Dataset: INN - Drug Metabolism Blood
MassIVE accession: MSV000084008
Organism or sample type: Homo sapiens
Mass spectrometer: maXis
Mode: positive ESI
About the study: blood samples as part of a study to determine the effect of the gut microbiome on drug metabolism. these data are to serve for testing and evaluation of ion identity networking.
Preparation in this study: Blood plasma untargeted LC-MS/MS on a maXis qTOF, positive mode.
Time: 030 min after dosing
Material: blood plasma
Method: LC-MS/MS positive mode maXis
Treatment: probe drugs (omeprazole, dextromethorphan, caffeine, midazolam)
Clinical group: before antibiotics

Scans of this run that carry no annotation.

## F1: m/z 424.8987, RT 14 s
- 80.948 6
- 96.921 12
- 106.950 4
- 159.970 4
- 176.938 5
- 191.041 9
- 191.080 5
- 192.048 4
- 199.993 21
- 218.923 5
- 224.865 4
- 228.817 4
- 232.901 6
- 246.880 5
- 255.039 7
- 255.092 4
- 276.821 5
- 288.921 5
- 289.927 4
- 304.878 4
- 323.029 7
- 337.030 7
- 365.108 4
- 381.027 100
- 382.036 10
- 383.036 5
- 390.985 7
- 403.012 5

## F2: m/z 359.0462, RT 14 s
- 96.924 4
- 98.919 1
- 106.952 2
- 112.903 1
- 114.895 1
- 132.002 2
- 134.025 3
- 178.008 1
- 178.061 1
- 185.960 1
- 199.993 7
- 204.027 4
- 205.032 1
- 226.007 2
- 228.021 1
- 255.033 2
- 257.052 1
- 269.049 13
- 270.051 1
- 287.064 4
- 288.073 2
- 301.043 3
- 313.043 2
- 315.052 4
- 316.061 2
- 330.964 1
- 342.156 1
- 359.046 100

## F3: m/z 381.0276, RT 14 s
- 80.948 5
- 114.894 4
- 122.960 2
- 132.004 2
- 134.023 2
- 146.016 3
- 178.031 6
- 189.072 3
- 191.039 3
- 199.992 11
- 200.995 2
- 203.056 100
- 204.881 3
- 205.055 2
- 216.948 3
- 221.063 5
- 232.049 2
- 244.894 3
- 256.826 5
- 264.854 3
- 283.023 2
- 293.763 3
- 311.067 3
- 323.022 3
- 332.982 3
- 336.931 3
- 353.032 4
- 381.031 48

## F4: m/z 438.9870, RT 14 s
- 80.948 4
- 96.921 3
- 98.923 3
- 138.906 2
- 164.928 2
- 166.920 2
- 170.045 2
- 191.044 5
- 198.864 2
- 255.033 3
- 256.821 6
- 260.833 2
- 261.016 3
- 262.918 3
- 318.795 3
- 340.988 2
- 352.872 2
- 355.942 2
- 381.022 20
- 382.022 5
- 383.037 3
- 397.000 5
- 400.943 3
- 403.011 100
- 404.015 14
- 405.009 3
- 409.057 2
- 427.000 2

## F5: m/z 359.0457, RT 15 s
- 112.897 1
- 132.005 2
- 145.010 1
- 146.019 1
- 160.036 1
- 178.007 1
- 191.044 1
- 197.979 1
- 199.994 6
- 200.991 1
- 204.026 2
- 205.027 1
- 219.994 1
- 226.016 1
- 243.031 1
- 255.031 2
- 257.051 4
- 269.051 24
- 270.055 1
- 271.069 1
- 287.065 2
- 301.041 6
- 313.036 1
- 315.061 3
- 316.061 2
- 333.066 1
- 341.036 1
- 359.046 100

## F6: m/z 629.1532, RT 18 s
- 203.080 1
- 204.026 2
- 279.058 1
- 315.082 11
- 316.083 1
- 337.063 100
- 338.067 12
- 339.066 3
- 629.153 6

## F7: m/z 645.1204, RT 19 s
- 176.000 1
- 203.080 1
- 225.057 1
- 247.040 2
- 293.100 1
- 295.029 1
- 315.082 6
- 337.055 1
- 353.034 100
- 354.037 13
- 355.039 4
- 356.049 2
- 359.043 3
- 371.038 11
- 372.041 2
- 645.116 13

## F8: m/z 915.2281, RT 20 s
- 243.068 1
- 287.055 4
- 293.100 5
- 315.081 15
- 330.991 1
- 331.052 100
- 332.058 14
- 333.057 8
- 335.041 2
- 337.062 21
- 338.067 2
- 349.054 6
- 353.039 2
- 623.061 2
- 623.135 73
- 624.135 18
- 625.138 5
- 627.116 1
- 629.151 9
- 651.130 2
- 668.119 1

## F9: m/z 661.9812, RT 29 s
- 120.074 14
- 166.018 9
- 241.976 11
- 253.084 10
- 281.017 9
- 315.079 57
- 317.094 10
- 321.021 11
- 349.971 5
- 369.990 8
- 387.004 6
- 479.000 8
- 500.773 6
- 527.050 6
- 542.034 11
- 546.050 6
- 549.066 10
- 553.998 7
- 560.006 6
- 573.013 6
- 590.912 6
- 605.018 5
- 615.041 7
- 621.914 8
- 622.026 100
- 649.021 6
- 659.983 56

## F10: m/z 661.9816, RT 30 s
- 203.051 12
- 219.017 7
- 239.036 8
- 246.002 12
- 299.043 7
- 315.082 49
- 316.086 12
- 325.015 8
- 333.005 11
- 349.956 11
- 353.035 10
- 359.012 11
- 368.992 15
- 405.095 9
- 413.979 7
- 479.988 7
- 484.922 9
- 508.009 8
- 532.942 9
- 583.845 12
- 589.471 14
- 621.828 9
- 622.026 100
- 623.047 12
- 653.259 9
- 658.871 11
- 659.943 10
- 659.991 53

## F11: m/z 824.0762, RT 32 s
- 203.053 56
- 207.104 10
- 219.032 11
- 315.070 19
- 510.876 7
- 626.020 11
- 644.016 100
- 645.016 28
- 646.010 12
- 647.017 9
- 663.052 6
- 674.857 8
- 717.122 5
- 719.942 13
- 723.017 12
- 727.029 7
- 753.897 15
- 779.054 8

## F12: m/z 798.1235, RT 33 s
- 118.060 7
- 131.076 9
- 160.009 10
- 160.077 100
- 177.104 51
- 178.112 8
- 203.048 8
- 303.060 7
- 316.101 8
- 356.964 8
- 478.980 4
- 494.951 10
- 527.895 9
- 536.821 6
- 568.672 6
- 568.935 5
- 588.902 5
- 604.910 8
- 616.036 8
- 622.034 19
- 643.978 4
- 644.017 14
- 651.138 7
- 659.355 8
- 676.004 7
- 735.915 6
- 758.918 5
- 761.045 16

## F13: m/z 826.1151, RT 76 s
- 93.093 9
- 144.082 6
- 205.097 19
- 209.114 6
- 331.955 6
- 428.957 4
- 453.519 6
- 478.980 7
- 528.885 6
- 581.121 7
- 587.990 7
- 609.063 4
- 621.982 10
- 622.028 100
- 622.118 8
- 623.031 16
- 624.064 6
- 644.019 11
- 646.072 4
- 667.104 5
- 705.994 5
- 719.700 5
- 768.949 5
- 804.945 9

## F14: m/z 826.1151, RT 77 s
- 124.037 5
- 130.878 7
- 158.963 3
- 188.071 35
- 189.071 6
- 205.104 23
- 206.101 8
- 374.945 7
- 393.964 4
- 410.918 5
- 455.910 5
- 486.964 5
- 540.003 14
- 541.021 4
- 565.055 6
- 613.072 5
- 622.027 100
- 622.969 5
- 623.031 9
- 624.035 7
- 644.007 12
- 645.018 6
- 689.938 4
- 692.857 4
- 750.754 4
- 756.904 6
- 767.911 6
- 780.939 4

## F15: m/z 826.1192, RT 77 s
- 84.020 3
- 132.993 6
- 188.073 31
- 202.938 5
- 205.099 11
- 206.091 3
- 250.063 4
- 261.054 4
- 476.006 4
- 564.968 5
- 576.009 4
- 611.287 6
- 622.029 100
- 622.433 7
- 623.042 9
- 623.144 4
- 624.044 3
- 626.737 3
- 636.054 4
- 644.010 13
- 645.013 7
- 659.921 3
- 666.800 4
- 736.953 3
- 743.847 4
- 746.989 3
- 754.445 3
- 788.375 3

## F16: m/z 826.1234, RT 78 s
- 144.079 2
- 163.934 4
- 188.070 15
- 189.072 3
- 198.021 4
- 205.100 14
- 221.943 4
- 249.068 2
- 311.945 4
- 342.102 2
- 476.984 4
- 479.078 2
- 495.019 3
- 527.834 4
- 529.016 4
- 530.930 2
- 540.025 3
- 596.907 3
- 622.031 100
- 623.034 13
- 626.678 2
- 638.926 2
- 643.984 4
- 644.020 5
- 701.018 2
- 705.969 2
- 728.779 2
- 765.869 3

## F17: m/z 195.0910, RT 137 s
- 138.067 4
- 139.071 5
- 151.987 6
- 170.962 5
- 195.090 100

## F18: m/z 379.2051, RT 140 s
- 80.947 10
- 115.961 8
- 116.070 100
- 117.078 14
- 120.081 13
- 149.059 14
- 151.122 16
- 161.071 14
- 182.043 10
- 186.053 13
- 197.132 14
- 203.105 16
- 225.138 12
- 238.956 12
- 252.131 11
- 287.302 6
- 299.158 10
- 321.675 10
- 328.681 12
- 329.175 23
- 348.940 5
- 363.204 12
- 370.202 10
- 377.281 14

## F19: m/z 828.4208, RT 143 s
- 129.103 33
- 195.071 16
- 202.126 9
- 209.084 10
- 211.142 14
- 226.121 34
- 245.131 12
- 257.116 9
- 286.142 9
- 313.190 11
- 345.141 10
- 368.972 9
- 373.202 10
- 519.316 13
- 528.360 11
- 544.207 9
- 555.318 9
- 640.808 10
- 644.034 10
- 713.606 10
- 731.822 15
- 741.386 9
- 756.584 10
- 759.334 9
- 788.446 13
- 792.622 9
- 824.911 20
- 828.419 100

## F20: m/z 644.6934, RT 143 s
- 87.056 44
- 102.058 74
- 104.049 44
- 106.050 52
- 167.090 70
- 190.051 41
- 212.148 42
- 216.136 32
- 216.908 49
- 229.086 38
- 396.058 45
- 440.775 27
- 490.869 51
- 492.803 36
- 506.879 36
- 526.261 44
- 546.029 40
- 555.321 53
- 567.947 59
- 580.638 44
- 582.240 30
- 585.255 45
- 624.310 100
- 638.290 40

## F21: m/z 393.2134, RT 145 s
- 110.071 10
- 117.072 8
- 154.019 6
- 173.980 4
- 268.946 7
- 276.986 9
- 281.008 4
- 290.980 10
- 328.943 10
- 348.014 9
- 368.911 5
- 393.213 100

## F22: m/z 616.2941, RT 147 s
- 86.096 27
- 230.160 43
- 232.986 26
- 245.942 29
- 265.929 24
- 267.946 27
- 285.955 40
- 291.975 27
- 309.955 27
- 312.165 25
- 314.103 24
- 314.947 29
- 327.892 28
- 330.938 27
- 363.001 27
- 384.048 26
- 388.899 24
- 413.978 26
- 415.976 41
- 453.052 32
- 455.984 63
- 477.987 30
- 478.973 30
- 525.164 29
- 525.597 36
- 540.003 100
- 540.067 32
- 568.790 36

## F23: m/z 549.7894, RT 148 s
- 110.073 33
- 116.069 6
- 129.102 3
- 159.090 7
- 175.121 7
- 195.089 4
- 210.923 3
- 224.119 4
- 232.992 5
- 246.118 4
- 288.106 6
- 288.132 3
- 296.151 6
- 297.166 3
- 324.150 17
- 325.156 6
- 357.137 7
- 359.188 6
- 362.238 5
- 430.217 4
- 444.023 4
- 456.796 4
- 464.058 4
- 473.756 4
- 506.046 5
- 530.144 4
- 544.906 4
- 549.791 100

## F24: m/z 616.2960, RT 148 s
- 120.076 27
- 159.055 43
- 167.122 28
- 210.919 33
- 229.923 38
- 251.129 27
- 261.158 30
- 266.926 37
- 276.981 37
- 326.358 37
- 331.943 36
- 348.892 33
- 368.961 30
- 386.998 34
- 395.170 32
- 411.979 54
- 466.177 29
- 510.985 34
- 534.806 31
- 539.999 100
- 540.050 54
- 558.025 30
- 563.746 28
- 576.929 32
- 578.977 29
- 608.839 31
- 609.221 33
- 610.316 39

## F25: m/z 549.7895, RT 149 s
- 110.076 10
- 111.075 4
- 139.060 4
- 165.077 5
- 246.177 6
- 261.123 5
- 271.177 5
- 293.021 10
- 296.155 14
- 297.155 8
- 316.111 4
- 317.199 4
- 320.932 4
- 324.039 5
- 339.124 4
- 342.174 4
- 351.185 4
- 355.192 5
- 386.995 4
- 392.162 8
- 433.015 4
- 453.181 4
- 466.424 7
- 476.255 4
- 494.079 4
- 498.191 4
- 508.890 4
- 549.790 100

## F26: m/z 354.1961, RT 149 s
- 120.082 100
- 124.088 15
- 141.113 12
- 151.123 14
- 158.111 27
- 162.113 36
- 175.121 38
- 181.015 15
- 190.098 15
- 194.127 18
- 210.124 41
- 217.137 15
- 224.143 16
- 237.138 19
- 252.136 11
- 254.163 24
- 262.992 11
- 263.141 10
- 275.159 15
- 290.931 13
- 304.016 13
- 305.160 37
- 315.001 12
- 321.681 16
- 322.187 46
- 346.108 12
- 347.162 11
- 348.190 39

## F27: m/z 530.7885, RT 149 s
- 112.088 8
- 185.053 9
- 217.057 7
- 246.969 6
- 254.165 7
- 273.125 5
- 300.771 6
- 313.028 6
- 314.997 11
- 327.099 14
- 339.248 6
- 348.129 6
- 364.965 6
- 381.820 6
- 402.210 6
- 421.244 7
- 439.703 10
- 468.924 7
- 473.013 8
- 475.155 9
- 481.001 8
- 489.254 6
- 498.782 10
- 522.276 10
- 522.788 6
- 523.273 10
- 524.264 7
- 530.788 100

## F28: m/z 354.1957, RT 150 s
- 120.082 100
- 121.087 13
- 127.088 15
- 131.131 14
- 144.992 12
- 157.098 27
- 162.089 14
- 162.116 25
- 163.019 14
- 167.119 15
- 175.121 49
- 176.102 13
- 193.113 12
- 194.135 16
- 195.112 16
- 196.115 14
- 210.131 53
- 217.133 22
- 237.136 17
- 254.164 24
- 262.151 14
- 268.006 15
- 305.166 22
- 306.172 13
- 322.178 37
- 324.986 13
- 330.836 12
- 348.188 48

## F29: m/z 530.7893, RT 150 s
- 112.090 7
- 129.115 7
- 167.119 7
- 186.104 5
- 193.145 9
- 216.919 11
- 226.029 6
- 232.978 6
- 262.149 9
- 279.153 6
- 297.053 9
- 301.034 7
- 366.850 9
- 377.082 7
- 402.216 8
- 424.703 5
- 427.010 5
- 441.074 5
- 441.218 7
- 441.488 9
- 501.764 9
- 511.310 8
- 516.538 7
- 522.284 6
- 527.309 5
- 527.795 7
- 529.199 6
- 530.791 100

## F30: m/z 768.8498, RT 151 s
- 136.076 13
- 187.067 10
- 243.095 21
- 256.102 10
- 313.135 10
- 354.181 9
- 411.230 15
- 413.160 9
- 433.185 9
- 446.255 9
- 446.873 9
- 476.986 9
- 482.899 12
- 552.920 10
- 584.204 9
- 632.226 10
- 645.325 17
- 646.337 22
- 646.937 10
- 649.268 11
- 671.718 13
- 710.797 11
- 715.644 13
- 725.608 12
- 747.336 10
- 758.424 15
- 759.835 19
- 768.843 100

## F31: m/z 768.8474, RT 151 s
- 117.069 6
- 141.068 11
- 175.122 15
- 187.083 6
- 210.089 6
- 239.105 7
- 268.091 6
- 271.039 6
- 274.107 11
- 355.186 7
- 392.906 6
- 404.176 6
- 410.917 6
- 438.135 7
- 447.228 6
- 460.166 6
- 498.991 6
- 574.310 8
- 575.247 10
- 645.318 18
- 676.359 7
- 724.971 7
- 726.804 10
- 733.304 6
- 758.416 6
- 761.348 8
- 762.439 6
- 768.852 100

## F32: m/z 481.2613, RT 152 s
- 130.052 8
- 249.881 7
- 250.998 7
- 254.049 6
- 255.114 6
- 335.768 4
- 353.013 5
- 358.888 6
- 402.224 9
- 402.957 8
- 424.139 4
- 432.982 6
- 436.974 5
- 454.154 10
- 481.260 100

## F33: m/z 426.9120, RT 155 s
- 86.096 17
- 110.071 33
- 120.081 9
- 128.104 8
- 129.100 8
- 194.076 7
- 204.034 11
- 226.154 18
- 227.116 10
- 232.989 8
- 251.086 7
- 257.141 8
- 267.148 7
- 269.026 9
- 286.132 15
- 295.141 8
- 296.154 10
- 316.006 10
- 326.177 10
- 330.210 7
- 361.281 8
- 367.036 15
- 367.932 11
- 383.065 10
- 414.194 21
- 421.235 8
- 423.754 7
- 426.907 100

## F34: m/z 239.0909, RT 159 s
- 85.097 11
- 139.102 11
- 163.940 6
- 179.075 12
- 214.935 11
- 223.043 11
- 239.087 100

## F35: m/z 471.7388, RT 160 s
- 86.097 100
- 87.099 5
- 88.102 3
- 110.073 4
- 132.103 47
- 159.085 3
- 170.970 3
- 173.130 4
- 201.121 5
- 202.127 3
- 245.188 13
- 283.135 3
- 288.133 4
- 296.149 7
- 297.115 3
- 297.155 3
- 306.119 6
- 307.109 3
- 324.146 14
- 325.151 5
- 341.147 8
- 349.158 3
- 349.659 6
- 383.200 5
- 397.184 10
- 397.685 7
- 406.187 6
- 456.720 4

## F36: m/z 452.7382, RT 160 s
- 155.080 4
- 184.996 5
- 185.084 7
- 186.089 7
- 226.119 5
- 237.137 14
- 247.938 5
- 254.156 7
- 263.144 100
- 264.147 13
- 285.134 7
- 299.169 9
- 302.150 5
- 312.674 5
- 321.671 10
- 328.184 5
- 350.171 13
- 361.202 17
- 362.192 5
- 362.700 5
- 370.195 16
- 371.192 6
- 408.240 8
- 409.252 5
- 430.847 6
- 444.232 5
- 445.011 7
- 452.743 15

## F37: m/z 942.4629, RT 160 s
- 80.946 13
- 159.094 8
- 246.930 9
- 296.151 16
- 298.096 9
- 318.950 8
- 321.198 9
- 324.143 10
- 386.135 15
- 510.882 10
- 611.254 15
- 612.259 9
- 613.276 8
- 680.256 8
- 730.745 10
- 783.361 9
- 822.810 9
- 823.784 8
- 829.352 9
- 840.445 10
- 865.937 8
- 874.525 9
- 878.591 11
- 885.621 10
- 899.160 8
- 916.932 15
- 917.767 17
- 942.466 100

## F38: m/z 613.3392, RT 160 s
- 83.024 9
- 88.038 6
- 199.070 7
- 217.133 8
- 263.139 7
- 267.146 6
- 327.129 7
- 339.004 5
- 351.194 8
- 359.010 7
- 361.818 6
- 392.187 5
- 417.953 5
- 424.209 8
- 439.098 6
- 439.261 6
- 460.832 8
- 465.208 6
- 475.097 6
- 492.204 6
- 495.189 8
- 515.255 8
- 527.147 9
- 532.159 7
- 551.331 5
- 555.792 6
- 591.843 11
- 613.341 100

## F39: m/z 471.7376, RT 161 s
- 80.949 3
- 86.096 100
- 132.103 67
- 139.080 3
- 165.076 5
- 171.104 3
- 201.125 4
- 245.187 15
- 288.129 3
- 296.152 12
- 297.153 7
- 324.148 15
- 325.153 6
- 335.653 3
- 341.134 5
- 350.151 9
- 383.182 4
- 385.153 4
- 392.203 3
- 397.192 10
- 406.683 4
- 435.178 5
- 436.179 5
- 453.192 8
- 460.977 3
- 465.154 4

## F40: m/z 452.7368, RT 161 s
- 120.081 10
- 182.159 4
- 189.024 4
- 195.117 4
- 209.166 9
- 216.968 5
- 252.138 4
- 254.132 4
- 254.162 8
- 255.173 8
- 263.137 100
- 264.145 19
- 265.132 4
- 278.150 4
- 312.663 5
- 320.161 4
- 350.167 10
- 356.206 7
- 361.198 16
- 370.199 6
- 370.696 7
- 371.206 8
- 377.011 4
- 435.349 5
- 436.339 4
- 443.731 7
- 444.733 4
- 452.738 23

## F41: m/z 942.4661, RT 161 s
- 132.990 9
- 159.089 13
- 291.070 8
- 296.146 28
- 306.118 10
- 324.143 13
- 376.141 11
- 453.194 13
- 542.235 12
- 576.198 10
- 627.257 13
- 644.043 15
- 680.275 9
- 688.434 9
- 716.619 13
- 736.029 9
- 784.868 8
- 791.679 8
- 796.089 9
- 803.554 10
- 811.384 9
- 816.904 8
- 840.746 13
- 843.648 11
- 888.253 11
- 924.563 8
- 940.084 10
- 942.461 100

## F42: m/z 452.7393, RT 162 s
- 83.020 5
- 120.080 6
- 162.089 6
- 181.124 5
- 189.056 6
- 193.123 7
- 209.167 7
- 210.150 11
- 215.048 9
- 263.140 100
- 264.136 8
- 265.144 10
- 272.076 6
- 312.670 17
- 314.064 7
- 321.671 8
- 350.176 17
- 361.188 12
- 370.203 15
- 370.696 14
- 379.058 6
- 381.240 7
- 408.236 11
- 410.971 10
- 432.199 7
- 435.337 27
- 443.727 14
- 452.742 46

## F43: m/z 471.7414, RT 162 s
- 86.096 100
- 110.071 29
- 132.100 53
- 133.106 38
- 158.967 28
- 159.088 30
- 169.060 23
- 169.078 33
- 206.095 25
- 210.149 30
- 211.127 35
- 218.089 34
- 253.096 22
- 280.107 28
- 281.085 29
- 296.131 45
- 322.175 28
- 323.055 32
- 324.147 71
- 325.148 70
- 340.185 23
- 359.063 25
- 374.003 34
- 374.989 28
- 393.203 36
- 397.185 28
- 406.201 38
- 456.215 25

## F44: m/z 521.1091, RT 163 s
- 137.064 11
- 154.970 8
- 156.075 9
- 211.020 13
- 216.919 10
- 220.105 9
- 234.056 25
- 270.147 12
- 286.051 7
- 290.077 7
- 298.136 11
- 327.071 8
- 343.092 8
- 344.096 20
- 345.082 13
- 345.202 6
- 346.091 10
- 347.068 14
- 396.062 7
- 419.116 7
- 458.947 11
- 460.968 9
- 476.972 6
- 496.822 10
- 518.106 8
- 519.108 15
- 519.587 9
- 521.110 100

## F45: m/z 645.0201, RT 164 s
- 131.081 68
- 234.094 37
- 240.136 100
- 322.814 42
- 345.150 38
- 364.052 52
- 370.908 33
- 392.884 52
- 460.123 38
- 486.300 52
- 494.843 52
- 495.153 27
- 524.851 37
- 541.821 37
- 548.825 37
- 560.187 100
- 569.270 63
- 583.900 50
- 626.693 40
- 631.250 38
- 642.410 45
- 643.317 57
- 645.019 50

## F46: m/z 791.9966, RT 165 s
- 110.071 12
- 156.079 7
- 197.132 6
- 250.046 7
- 263.148 29
- 264.154 8
- 284.145 6
- 310.144 8
- 311.134 8
- 332.152 7
- 398.188 8
- 400.209 8
- 469.926 7
- 527.732 7
- 564.291 8
- 577.275 18
- 597.104 7
- 617.038 7
- 677.031 8
- 682.330 10
- 741.354 7
- 757.066 8
- 774.385 9
- 780.750 13
- 789.609 9
- 791.999 100

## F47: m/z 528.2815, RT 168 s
- 86.097 100
- 132.103 55
- 159.067 11
- 216.108 8
- 234.122 10
- 237.000 9
- 245.186 20
- 251.069 10
- 251.151 27
- 268.100 8
- 288.123 9
- 296.157 17
- 325.902 10
- 334.963 8
- 383.191 14
- 389.182 14
- 397.689 10
- 433.226 9
- 437.228 25
- 448.732 10
- 453.733 9
- 454.727 9
- 462.738 14
- 491.070 10
- 503.186 10
- 515.171 9
- 519.753 12
- 528.283 14

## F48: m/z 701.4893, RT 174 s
- 84.080 7
- 164.921 7
- 177.018 6
- 177.085 7
- 232.968 6
- 251.125 5
- 334.159 7
- 374.207 5
- 382.000 9
- 386.889 9
- 395.962 5
- 442.767 5
- 455.953 5
- 483.256 5
- 498.751 7
- 507.135 7
- 523.050 5
- 526.786 5
- 547.015 6
- 566.880 6
- 602.033 7
- 615.836 8
- 620.831 5
- 626.196 5
- 643.949 5
- 644.009 100
- 665.829 5
- 689.360 5

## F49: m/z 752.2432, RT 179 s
- 130.062 9
- 200.100 11
- 211.007 12
- 217.079 13
- 270.137 11
- 312.151 10
- 358.927 8
- 362.893 9
- 424.898 12
- 453.141 10
- 457.173 11
- 484.895 14
- 507.162 11
- 538.247 14
- 542.054 9
- 557.977 11
- 582.247 100
- 583.254 16
- 584.222 9
- 612.219 13
- 624.279 10
- 642.794 10
- 674.397 9
- 677.907 11
- 681.973 11
- 696.085 13
- 709.935 8
- 729.944 9

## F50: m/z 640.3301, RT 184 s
- 129.101 56
- 163.112 48
- 324.810 35
- 326.258 44
- 337.084 32
- 346.937 30
- 353.836 41
- 371.244 34
- 384.133 32
- 384.970 29
- 389.275 55
- 446.292 32
- 446.414 52
- 452.899 40
- 464.299 100
- 465.278 29
- 465.316 35
- 466.314 72
- 490.902 43
- 500.691 52
- 513.102 48
- 534.019 38
- 542.876 44
- 562.262 30
- 597.224 54
- 598.225 40
- 617.950 34
- 622.144 35

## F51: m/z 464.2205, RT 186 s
- 159.118 2
- 178.088 2
- 203.068 2
- 209.156 3
- 230.117 3
- 253.194 3
- 255.109 2
- 259.963 3
- 264.101 2
- 271.109 2
- 283.148 2
- 288.164 7
- 291.123 2
- 297.125 34
- 298.128 6
- 298.975 3
- 312.146 2
- 338.250 2
- 346.193 2
- 361.180 3
- 367.921 2
- 404.195 2
- 415.145 2
- 419.000 2
- 420.200 2
- 446.199 3
- 452.685 2
- 464.221 100
